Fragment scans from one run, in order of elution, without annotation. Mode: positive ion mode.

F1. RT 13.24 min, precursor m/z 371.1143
(155.0412 9); (167.0473 14); (169.0373 10); (266.9984 19); (268.9773 36); (269.9524 6); (269.9808 12); (281.0480 10);
(283.0272 20); (285.0106 100); (286.0086 32); (287.0061 10); (299.0616 41); (301.0604 8); (302.0519 6); (303.0184 18);
(304.0220 16); (368.4265 7)

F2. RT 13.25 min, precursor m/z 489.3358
(95.0830 32); (107.0827 21); (121.1059 20); (161.1340 21); (163.1480 21); (175.1488 11); (189.1644 21); (366.7967 11);
(429.2981 100); (430.3106 29)

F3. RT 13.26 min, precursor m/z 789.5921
(184.0734 100); (185.0768 14); (186.0803 7); (323.1438 7); (357.2844 7); (358.2836 20); (359.2828 6); (397.2316 8);
(397.2720 38); (398.2721 8); (415.2820 36); (416.2856 8); (433.2940 6)

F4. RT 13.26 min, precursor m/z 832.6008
(184.0749 7); (262.2533 19); (263.2547 7); (280.2643 14); (313.2734 100); (314.2791 24); (360.2325 19); (361.2327 5);
(404.3164 9); (422.3255 31); (423.3278 5); (434.2729 5); (520.3000 4); (654.4828 9); (655.4985 3); (672.4962 24);
(673.4933 11)

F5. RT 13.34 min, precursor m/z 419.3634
(95.0854 7); (109.1021 9); (121.0671 11); (125.0021 5); (137.0623 62); (138.0644 8); (145.0992 8); (149.0970 9);
(150.0684 23); (163.0746 16); (175.0801 11); (177.0910 100); (178.0970 13); (191.1058 8); (295.2996 9)

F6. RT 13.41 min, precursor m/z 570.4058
(109.1029 4); (182.0514 100); (183.0513 11); (194.0517 27); (196.0658 29); (197.0673 4); (250.1108 35); (251.1194 4);
(283.2669 6); (311.2922 5); (312.3242 6); (502.3185 19); (503.3234 9); (504.3333 4); (514.3179 24); (515.3171 6);
(516.3173 5); (568.5670 7)

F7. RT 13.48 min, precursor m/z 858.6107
(262.2538 32); (263.2597 6); (264.2673 11); (280.2619 21); (281.2642 6); (337.2740 7); (339.2914 100); (340.2964 16);
(360.2322 10); (361.2398 5); (404.3148 12); (422.3232 27); (423.3319 7); (434.2638 10); (680.5007 14); (681.5071 7);
(698.5133 29); (699.5096 14)

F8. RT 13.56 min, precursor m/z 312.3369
(88.0751 28); (97.0980 19); (102.0908 100); (105.0321 20); (111.0809 24); (116.1057 26); (135.1168 31); (145.0265 21);
(149.1337 24); (180.0689 23); (242.2462 20); (270.2745 29)

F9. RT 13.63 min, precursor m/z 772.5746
(184.0747 19); (313.2757 19); (362.3044 100); (363.3086 19); (364.3044 4); (380.3211 4)

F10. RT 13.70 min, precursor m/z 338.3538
(93.0699 46); (95.0861 72); (97.0652 54); (97.1020 68); (100.0766 67); (107.0860 95); (109.1019 50); (111.0801 51);
(111.1159 36); (114.0916 59); (121.1017 95); (125.0970 43); (128.1070 37); (135.1171 100); (139.1116 48); (149.1333 75);
(296.3301 42); (303.3052 39)

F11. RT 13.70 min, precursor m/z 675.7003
(111.1179 8); (114.0935 6); (121.1035 8); (135.1190 8); (139.1135 7); (149.1351 7); (163.1497 7); (184.0743 35);
(198.1855 7); (212.2041 6); (226.2197 7); (240.2322 7); (254.2490 7); (303.3047 20); (321.3157 30); (322.3207 10);
(338.3412 100); (339.3439 22)

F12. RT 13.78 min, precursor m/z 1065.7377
(126.0541 5); (138.0557 20); (144.0616 5); (168.0668 16); (186.0380 4); (186.0783 15); (204.0870 100); (205.0900 8);
(264.2697 71); (265.2746 23); (282.2849 13); (366.1353 4); (502.4926 8); (520.5088 44); (521.5076 26); (522.5062 4);
(682.5814 5); (844.6259 4)

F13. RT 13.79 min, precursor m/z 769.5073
(87.0444 5); (127.0174 5); (133.0996 11); (142.0846 9); (184.0751 100); (184.8915 5); (185.0753 5); (313.2687 17);
(362.3070 94); (363.3089 7); (369.1964 7); (413.2618 6); (491.2596 30); (492.2698 9); (519.3042 8); (625.5162 6);
(626.5229 6); (659.5187 6)

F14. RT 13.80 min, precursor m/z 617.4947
(123.9978 13); (195.0994 13); (270.0095 9); (289.9471 10); (308.9371 10); (331.9555 11); (335.2194 77); (336.2239 11);
(339.2451 16); (353.9594 9); (373.9669 10); (393.9656 30); (413.9732 10); (455.9885 12); (475.9971 11); (477.9891 33);
(540.0027 100); (558.0108 32)

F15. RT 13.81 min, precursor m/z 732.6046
(135.1188 7); (149.1340 5); (158.0823 9); (184.0739 52); (185.0763 4); (215.1781 11); (229.1586 6); (243.1748 4);
(243.2146 6); (252.1593 5); (278.1726 5); (321.2556 9); (332.2223 4); (339.2679 27); (340.2722 7); (414.2989 100);
(415.3026 31); (416.3031 4)

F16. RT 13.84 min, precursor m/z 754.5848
(184.0744 100); (185.0759 3); (454.3009 5)

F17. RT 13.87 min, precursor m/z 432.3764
(93.0724 3); (109.1013 3); (135.0777 4); (145.1030 3); (147.0831 3); (150.0680 4); (151.0775 23); (152.0821 18);
(153.0760 3); (164.0834 28); (165.0947 4); (173.0941 6); (177.0904 4); (189.0919 12); (191.1079 100); (192.1118 10);
(203.1030 3); (206.1310 4)

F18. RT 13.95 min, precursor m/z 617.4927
(269.9337 13); (289.9442 12); (317.2109 13); (331.9599 21); (335.2152 53); (339.2549 44); (351.9580 15); (353.9502 13);
(373.9610 14); (393.9766 27); (413.9843 26); (415.9702 17); (455.9949 19); (457.9898 15); (475.9978 38); (477.9911 53);
(540.0075 100); (558.0163 48)

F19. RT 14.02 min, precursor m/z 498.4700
(196.2072 21); (208.2065 100); (209.2091 15); (226.2204 6)

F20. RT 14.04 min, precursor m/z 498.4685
(196.2063 20); (208.2074 100); (209.2099 16); (226.2173 15)

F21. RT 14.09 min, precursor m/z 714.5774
(121.0979 3); (184.0730 7); (233.2265 4); (250.2542 6); (262.2532 100); (263.2564 22); (264.2651 9); (272.2606 6);
(280.2632 16); (435.2730 6); (504.4799 4); (516.4725 8); (517.4791 5); (518.4938 4); (534.4830 4); (535.4973 3)

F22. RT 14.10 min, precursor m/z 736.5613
(109.1007 15); (184.0738 72); (185.0755 21); (265.2541 18); (282.2799 100); (283.2793 21); (300.2901 33); (301.2884 15);
(309.1313 16); (339.2903 15); (357.2855 14); (536.5052 16); (554.5202 96); (555.5262 19); (572.5192 15); (573.4859 15);
(573.5383 16); (734.5118 16)

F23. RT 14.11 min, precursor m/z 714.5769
(250.2532 9); (262.2534 100); (263.2564 17); (272.2598 5); (280.2635 12); (504.4772 4); (516.4773 12); (517.4791 4);
(518.4861 3); (534.4881 9)

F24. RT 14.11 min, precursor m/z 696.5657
(86.0972 5); (115.0817 6); (184.0726 11); (190.9002 6); (250.2472 13); (262.2542 100); (263.2537 20); (280.2657 15);
(284.8153 7); (326.3022 5); (516.4857 9); (517.4652 6); (518.4977 9); (524.5054 10); (534.4768 7); (552.5408 22);
(553.5389 17); (622.0286 7)

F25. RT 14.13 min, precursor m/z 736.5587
(105.0713 11); (121.1005 13); (130.0880 11); (184.0762 100); (185.0768 15); (203.0269 10); (265.2529 12); (282.2816 50);
(293.1459 10); (300.2910 18); (320.2638 26); (342.2905 11); (482.2965 31); (554.5153 26); (572.5174 13); (575.4745 14);
(699.5089 10); (734.5358 12)

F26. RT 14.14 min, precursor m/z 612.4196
(109.1039 5); (119.0911 8); (182.0509 100); (183.0553 6); (184.0462 7); (186.1367 5); (194.0484 22); (196.0672 20);
(197.0728 6); (250.1095 21); (335.2296 5); (337.2350 4); (544.3292 34); (545.3239 6); (556.3347 30); (557.3403 13)

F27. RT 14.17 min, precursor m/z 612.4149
(182.0506 100); (183.0534 9); (184.0453 3); (194.0507 18); (196.0659 28); (197.0727 4); (250.1141 32); (251.1158 4);
(496.3053 3); (544.3304 30); (545.3349 13); (546.3271 4); (556.3356 26); (557.3334 10)

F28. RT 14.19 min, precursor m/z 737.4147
(184.0776 8); (286.0282 16); (287.0348 4); (288.0217 5); (318.0533 15); (342.2782 100); (343.2834 18); (346.0818 8);
(347.0869 3); (705.3715 21); (706.3700 11); (707.3718 11)

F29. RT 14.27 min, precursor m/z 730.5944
(149.1323 5); (158.0798 5); (159.1217 12); (184.0737 100); (185.0733 11); (185.1342 5); (199.1464 9); (213.1653 15);
(223.1463 6); (227.1471 18); (241.2025 6); (255.1710 5); (319.2395 7); (320.2445 9); (337.2543 37); (338.2605 8);
(412.2809 49); (413.2909 21)

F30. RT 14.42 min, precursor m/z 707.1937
(134.9780 10); (184.0741 100); (223.0635 12); (224.0632 11); (225.0425 17); (286.0100 9); (299.0615 14); (300.0745 9);
(301.0558 17); (355.0702 13); (356.0732 19); (357.0721 32); (359.0288 12); (361.0304 8); (375.0822 12); (431.0826 10);
(573.4802 13); (595.4796 13)

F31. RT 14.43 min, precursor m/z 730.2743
(81.0708 5); (175.1345 7); (184.0454 8); (184.0734 100); (185.0787 10); (223.1023 5); (240.1069 6); (301.2593 5);
(319.2678 6); (359.0255 8)

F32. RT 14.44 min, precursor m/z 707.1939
(167.0552 20); (184.0727 73); (223.0670 48); (224.0643 35); (225.0458 39); (285.0138 38); (287.0101 35); (299.0630 51);
(300.0608 38); (301.0575 58); (355.0705 53); (356.0705 48); (357.0673 100); (358.0694 32); (359.0289 35); (360.0307 37);
(361.0264 42); (431.0865 26)

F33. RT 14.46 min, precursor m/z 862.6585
(252.2685 8); (264.2691 100); (265.2725 19); (282.2790 14); (502.4979 8); (520.5095 34); (521.5095 12); (844.6140 4)

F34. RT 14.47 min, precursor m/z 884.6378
(305.9814 9); (323.2706 5); (341.2827 8); (357.2781 17); (492.3117 3); (494.3248 100); (495.3308 21); (850.5784 4)

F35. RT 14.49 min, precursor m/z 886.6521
(323.2747 4); (341.2845 8); (357.2783 21); (358.2806 5); (492.3101 4); (494.3246 100); (495.3292 30); (496.3291 4);
(884.6082 60)

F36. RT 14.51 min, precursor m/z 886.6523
(177.1297 6); (177.1659 6); (298.2904 5); (305.9923 6); (307.9844 5); (339.2507 5); (341.2828 16); (357.2809 20);
(492.3026 5); (494.2746 9); (494.3267 100); (495.3282 35); (496.3351 7); (627.5255 8); (850.5950 5); (851.5992 7);
(884.4906 6); (884.6059 51)

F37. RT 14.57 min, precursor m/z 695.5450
(100.0272 56); (201.1689 75); (263.2286 56); (337.2246 100); (377.2788 56); (412.2875 55); (552.5278 73); (693.5082 59)

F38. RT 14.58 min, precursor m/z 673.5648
(145.1023 6); (147.1193 5); (149.1335 9); (163.1465 7); (201.1609 6); (215.1807 8); (227.1464 9); (245.1555 21);
(246.1544 6); (309.2576 58); (310.2610 19); (319.2404 6); (337.2534 35); (338.2572 8); (355.2626 100); (356.2665 27);
(357.2706 7); (373.2701 7)

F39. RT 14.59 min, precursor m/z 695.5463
(93.0733 28); (207.1263 23); (257.2326 36); (293.1223 23); (301.2602 23); (324.2612 23); (395.2553 100); (401.2683 23);
(449.3150 23); (552.5504 30); (693.5264 53)

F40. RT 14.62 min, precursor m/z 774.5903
(86.0642 6); (123.1228 7); (147.1201 6); (184.0742 53); (216.0615 8); (259.0750 5); (313.1956 5); (313.2760 100);
(314.2801 15); (346.3096 6); (364.2578 5); (364.3226 81); (365.3282 25); (382.3278 5); (387.2883 6); (436.2825 7);
(454.2863 6); (496.3066 15)

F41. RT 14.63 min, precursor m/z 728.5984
(107.0895 4); (147.1201 5); (184.0740 36); (259.2422 16); (264.2677 5); (272.2593 15); (273.2592 5); (276.2712 100);
(277.2682 17); (294.2817 12); (339.3119 5); (368.3156 11); (369.3167 4); (530.4948 15); (531.4946 6); (548.5031 9);
(549.5062 8); (617.4511 7)

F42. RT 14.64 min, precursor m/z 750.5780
(135.1221 28); (140.0684 30); (149.1199 28); (184.0751 88); (205.1179 33); (213.1693 35); (301.2528 38); (359.2525 55);
(599.4684 27); (606.5279 28); (609.5353 31); (709.3748 100); (710.3907 38); (711.3696 48)

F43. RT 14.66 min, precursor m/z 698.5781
(184.0740 40); (234.2245 6); (250.2542 5); (262.2000 5); (262.2537 100); (263.2533 23); (264.2602 4); (279.2677 5);
(280.2627 16); (337.2827 8); (401.2679 23); (402.2705 13); (500.4832 5); (518.4933 8); (573.4948 4); (575.4905 5);
(680.5358 4); (696.5237 7)

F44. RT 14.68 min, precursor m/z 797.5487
(77.0368 6); (97.0295 6); (133.1021 6); (135.1174 7); (184.0743 100); (185.0701 12); (216.1839 6); (364.3273 7);
(433.2323 12); (475.3602 7); (519.2117 7); (519.2917 42); (520.2894 21); (521.3038 8); (538.5127 12); (795.5704 12)

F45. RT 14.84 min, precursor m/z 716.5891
(184.0775 13); (252.2688 27); (253.2676 5); (264.2677 100); (265.2752 23); (272.2617 4); (282.2782 8); (307.1923 3);
(414.3011 4); (433.2538 7); (436.2615 3); (506.4890 3); (518.4855 13); (519.4982 3); (520.5114 4); (536.5001 5);
(537.5082 6); (698.5525 3)

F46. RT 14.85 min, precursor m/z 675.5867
(95.0865 9); (161.1323 9); (163.1426 5); (181.1245 6); (184.0729 6); (201.1634 6); (207.1402 4); (215.1760 7);
(221.1540 7); (222.1544 4); (247.1665 10); (261.1875 5); (265.2529 8); (275.2025 9); (339.2728 8); (357.2787 100);
(358.2802 16); (673.5092 5)

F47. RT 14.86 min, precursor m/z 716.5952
(109.1071 4); (121.1019 6); (184.0756 27); (201.1625 5); (247.2448 5); (252.2708 24); (264.2693 100); (265.2721 19);
(272.2515 6); (282.2800 14); (415.3124 5); (433.2580 10); (434.2569 8); (506.4991 5); (518.4958 23); (519.4927 6);
(520.4987 4); (536.5068 7)

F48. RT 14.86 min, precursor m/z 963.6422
(337.2744 34); (683.3556 100)

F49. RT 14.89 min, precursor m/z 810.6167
(184.0744 100); (185.0760 5); (236.0938 5); (321.2610 4); (339.2688 8); (340.2719 3); (492.3112 28); (493.3168 12)

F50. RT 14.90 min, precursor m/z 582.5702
(252.2671 29); (253.2667 6); (264.2688 100); (265.2672 6); (282.2789 15); (283.2869 8); (475.9916 5); (528.5070 4);
(529.5259 5); (558.0223 30)

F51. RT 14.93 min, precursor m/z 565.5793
(185.0543 3); (281.2961 13); (282.2784 100); (283.2811 15); (284.2880 3); (299.3043 12); (309.3279 13); (310.3108 72);
(311.3132 10); (327.3341 12); (395.1847 3)

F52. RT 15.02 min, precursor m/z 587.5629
(274.9374 11); (289.9429 10); (290.9494 8); (310.9898 12); (331.9518 10); (393.9717 10); (475.9932 17); (558.0173 100);
(559.0208 27); (560.0256 11); (586.0469 51)

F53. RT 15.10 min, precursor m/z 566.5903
(281.2957 15); (282.2787 100); (283.2832 25); (284.2874 4); (299.3057 18); (300.3100 5); (309.3272 15); (310.3106 98);
(311.3126 20); (327.3372 16)

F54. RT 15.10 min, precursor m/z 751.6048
(161.1338 8); (182.0570 5); (184.0754 8); (195.0640 14); (201.1642 6); (209.1526 5); (215.1804 6); (261.1844 8);
(277.2533 6); (345.1854 7); (347.1872 14); (357.2347 6); (357.2816 69); (358.2821 17); (709.3815 100); (710.3819 36);
(711.3849 58); (712.3816 25)

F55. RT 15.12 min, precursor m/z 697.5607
(119.0822 21); (121.1068 41); (133.0963 22); (147.1146 22); (158.0786 21); (172.1009 21); (184.0739 39); (201.1654 36);
(215.1798 44); (321.2338 26); (323.2579 50); (324.2598 22); (337.2404 24); (339.2678 35); (401.2708 39); (414.3003 100);
(415.3087 49); (575.5146 66)

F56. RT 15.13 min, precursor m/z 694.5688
(135.1198 13); (147.1190 11); (149.1336 12); (158.0816 17); (175.1515 14); (201.1634 21); (215.1765 20); (229.1563 10);
(243.2187 16); (247.2408 10); (323.2552 19); (339.2719 22); (340.2755 15); (357.2794 75); (358.2794 20); (414.3015 100);
(415.2481 10); (692.5510 11)

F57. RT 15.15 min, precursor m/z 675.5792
(135.1176 5); (147.1184 4); (149.1347 7); (161.1318 5); (163.1499 5); (215.1814 6); (221.1536 6); (247.1708 8);
(247.2442 6); (261.1851 8); (265.2542 7); (275.2024 6); (283.2636 6); (311.2750 7); (321.2583 6); (339.2686 14);
(357.2791 100); (358.2828 26)

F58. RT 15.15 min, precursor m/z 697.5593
(79.0603 11); (136.1213 14); (158.0838 10); (177.1302 12); (184.0702 19); (205.1558 11); (226.1704 11); (277.1838 11);
(313.2691 17); (323.2545 100); (324.2599 35); (357.2781 11); (397.2754 54); (401.2654 52); (402.2599 15); (414.3065 27);
(575.5050 33); (695.5027 11)

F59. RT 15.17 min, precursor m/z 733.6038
(135.1180 16); (147.1209 10); (149.1341 10); (163.1518 14); (181.1205 11); (184.0748 93); (185.0771 13); (189.1647 11);
(195.1381 14); (221.1580 8); (235.1697 12); (247.1687 8); (249.1867 12); (275.2024 7); (339.2708 16); (357.2803 100);
(358.2820 23); (359.2957 37)

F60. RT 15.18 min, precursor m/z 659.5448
(145.1040 9); (237.1104 5); (323.2540 18); (357.2856 16); (359.2577 100); (360.2590 28); (600.5027 7); (657.5012 5)

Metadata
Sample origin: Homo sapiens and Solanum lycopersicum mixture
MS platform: maXis
Preparation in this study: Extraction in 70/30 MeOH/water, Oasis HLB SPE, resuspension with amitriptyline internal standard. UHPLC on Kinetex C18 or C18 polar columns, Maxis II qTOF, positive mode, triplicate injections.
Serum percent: 50
Material: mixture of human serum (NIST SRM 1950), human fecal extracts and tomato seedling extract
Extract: 70/30 methanol/water, SPE Oasis HLB
Title: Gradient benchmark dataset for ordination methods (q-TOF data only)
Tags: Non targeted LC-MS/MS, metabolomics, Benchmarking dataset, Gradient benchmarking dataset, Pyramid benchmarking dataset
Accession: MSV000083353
